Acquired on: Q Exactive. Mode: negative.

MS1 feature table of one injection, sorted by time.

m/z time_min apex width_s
319.100 8.79 6.7e4 10
326.073 8.79 6.3e4 9
244.986 8.79 6.3e4 6
384.079 8.79 5.7e4 13
515.089 8.79 5.6e4 13
441.088 8.79 5.5e4 4
291.084 8.79 5.3e4 15
411.060 8.79 5.0e4 10
372.051 8.79 4.9e4 13
466.134 8.81 1.2e5 9
197.022 8.82 2.0e5 10
144.031 8.82 1.2e5 22
233.067 8.82 1.0e5 22
215.056 8.82 8.8e4 18
135.039 8.82 8.3e4 9
155.035 8.82 6.9e4 9
564.961 8.82 5.9e4 30
196.986 8.82 5.8e4 13
325.024 8.82 5.0e4 7
336.063 8.84 1.1e5 10
237.125 8.84 7.1e4 17
439.149 8.84 5.9e5 12
337.058 8.84 4.6e5 13
354.057 8.84 4.1e5 33
369.085 8.84 4.0e5 9
166.055 8.84 3.5e5 30
128.983 8.84 3.1e5 13
88.041 8.84 2.3e5 16
199.171 8.84 1.4e5 22
118.015 8.84 1.3e5 31
367.070 8.84 1.2e5 19
100.012 8.84 1.2e5 12
211.002 8.84 1.1e5 16
244.047 8.84 1.1e5 15
331.072 8.84 1.0e5 17
375.086 8.84 8.9e4 6
343.035 8.84 8.5e4 9
344.980 8.84 7.3e4 4
217.036 8.84 6.9e4 7
233.011 8.84 6.5e4 10
408.096 8.84 5.0e4 16
412.091 8.84 4.9e4 15
338.078 8.86 6.2e5 11
387.079 8.86 9.5e4 6
289.068 8.87 6.0e5 14
110.025 8.87 3.1e5 40
357.068 8.87 2.2e5 13
665.123 8.87 1.8e5 12
88.988 8.87 1.5e5 25
186.041 8.87 1.3e5 21
137.025 8.87 1.1e5 16
179.056 8.87 1.0e5 10
129.031 8.87 9.8e4 24
331.556 8.87 7.1e4 12
115.076 8.87 6.9e4 15
369.032 8.87 6.9e4 9
375.078 8.87 6.5e4 6
399.025 8.87 6.0e4 10
81.046 8.87 6.0e4 7
269.014 8.87 5.6e4 9
446.991 8.87 5.3e4 19
286.021 8.89 1.4e5 15
413.075 8.89 1.1e5 15
378.098 8.89 2.2e5 11
380.065 8.89 1.6e5 15
91.022 8.89 1.3e5 28
188.020 8.89 1.2e5 18
368.089 8.89 9.9e4 11
348.075 8.89 7.2e4 12
351.022 8.89 7.1e4 19
215.033 8.89 6.8e4 13
397.080 8.89 6.3e4 13
370.089 8.89 6.3e4 7
387.042 8.89 5.6e4 6
379.051 8.89 5.6e4 15
145.026 8.89 5.4e4 6
412.079 8.89 5.1e4 10
495.081 8.89 5.1e4 18
442.074 8.89 5.1e4 24
145.061 8.92 3.1e5 7
382.081 8.92 2.9e5 15
76.970 8.92 2.0e5 30
145.022 8.92 1.6e5 10
126.020 8.92 5.9e4 9
129.058 8.92 5.1e4 7
135.043 8.92 4.9e4 7
364.070 8.94 9.8e4 13
148.033 8.94 4.8e5 43
121.030 8.94 3.4e5 32
382.068 8.94 3.4e5 13
127.999 8.94 3.1e5 50
381.049 8.94 2.8e5 16
409.080 8.94 1.8e5 13
95.980 8.94 1.3e5 18
200.020 8.94 1.3e5 15
441.051 8.94 1.2e5 23
247.046 8.94 1.1e5 19
171.139 8.94 1.1e5 19
405.086 8.94 9.6e4 23
90.028 8.94 7.4e4 6
505.105 8.94 7.0e4 17
230.986 8.94 6.9e4 24
263.041 8.94 6.6e4 18
686.104 8.94 6.0e4 7
395.028 8.94 5.6e4 13
294.994 8.94 5.5e4 15
259.046 8.94 5.4e4 27
363.074 8.94 5.0e4 7
251.018 8.94 4.9e4 7
397.044 8.96 1.1e5 13
102.020 8.97 4.8e5 43
145.021 8.97 4.2e5 15
145.010 8.97 3.9e5 6
172.026 8.97 2.4e5 25
423.040 8.97 2.2e5 18
233.031 8.97 2.1e5 31
381.085 8.97 1.6e5 16
345.028 8.97 1.6e5 16
439.090 8.97 1.2e5 13
399.042 8.97 1.1e5 12
283.265 8.97 9.5e4 14
131.024 8.97 8.6e4 13
96.978 8.97 8.5e4 22
290.072 8.97 7.6e4 13
666.117 8.97 7.1e4 12
145.033 8.97 6.9e4 6
416.069 8.97 5.7e4 7
435.095 8.97 5.3e4 9
400.074 8.97 5.0e4 6
361.040 8.97 4.9e4 24
83.025 8.97 4.7e4 6
381.032 8.99 2.2e5 17
389.056 8.99 1.7e5 69
398.059 8.99 1.5e5 33
406.044 8.99 1.1e5 13
465.070 8.99 7.2e4 12
427.055 8.99 4.7e5 12
426.071 8.99 3.2e5 10
364.058 8.99 3.1e5 15
304.068 8.99 3.1e5 35
351.074 8.99 2.7e5 26
230.031 8.99 2.1e5 12
203.020 8.99 1.9e5 12
134.865 8.99 1.1e5 12
149.034 8.99 9.6e4 18
277.038 8.99 9.4e4 24
217.016 8.99 7.9e4 10
377.018 8.99 7.6e4 13
426.058 8.99 7.5e4 13
138.020 8.99 7.0e4 9
333.028 8.99 6.9e4 4
408.083 8.99 6.5e4 11
469.101 8.99 5.9e4 11
424.090 8.99 5.3e4 13
402.108 8.99 5.3e4 9
264.073 8.99 5.3e4 9
396.047 8.99 5.1e4 4
424.055 9.01 7.9e4 12
380.048 9.02 1.7e5 18
425.086 9.02 1.6e5 16
113.036 9.02 1.2e5 25
135.945 9.02 1.2e5 25
191.029 9.02 8.9e4 9
216.032 9.02 8.4e4 12
281.028 9.02 5.6e4 15
378.037 9.02 4.9e4 12
408.048 9.04 1.8e5 14
425.074 9.04 7.4e4 12
483.080 9.04 6.0e4 10
320.076 9.04 5.4e4 7
347.061 9.06 7.7e4 13
348.051 9.06 3.1e5 9
341.073 9.06 2.0e5 7
221.031 9.06 1.4e5 12
379.070 9.06 1.3e5 13
410.047 9.06 1.3e5 12
461.075 9.06 1.2e5 13
235.046 9.06 1.0e5 30
111.020 9.06 1.0e5 4
373.023 9.06 1.0e5 3
407.028 9.06 9.4e4 13
471.027 9.06 7.0e4 3
340.061 9.06 6.3e4 6
698.083 9.06 6.3e4 6
538.083 9.06 6.2e4 9
262.065 9.06 5.0e4 9
377.074 9.06 4.9e4 4
363.057 9.08 8.8e4 13
245.031 9.09 5.2e5 15
145.062 9.09 4.7e5 6
210.034 9.09 3.9e5 24
193.024 9.09 2.7e5 40
540.054 9.09 2.2e5 8
278.999 9.09 1.8e5 8
327.034 9.09 1.4e5 6
441.089 9.09 1.3e5 6
409.009 9.09 1.2e5 7
321.081 9.09 1.1e5 16
373.058 9.09 9.9e4 10
232.984 9.09 9.5e4 6
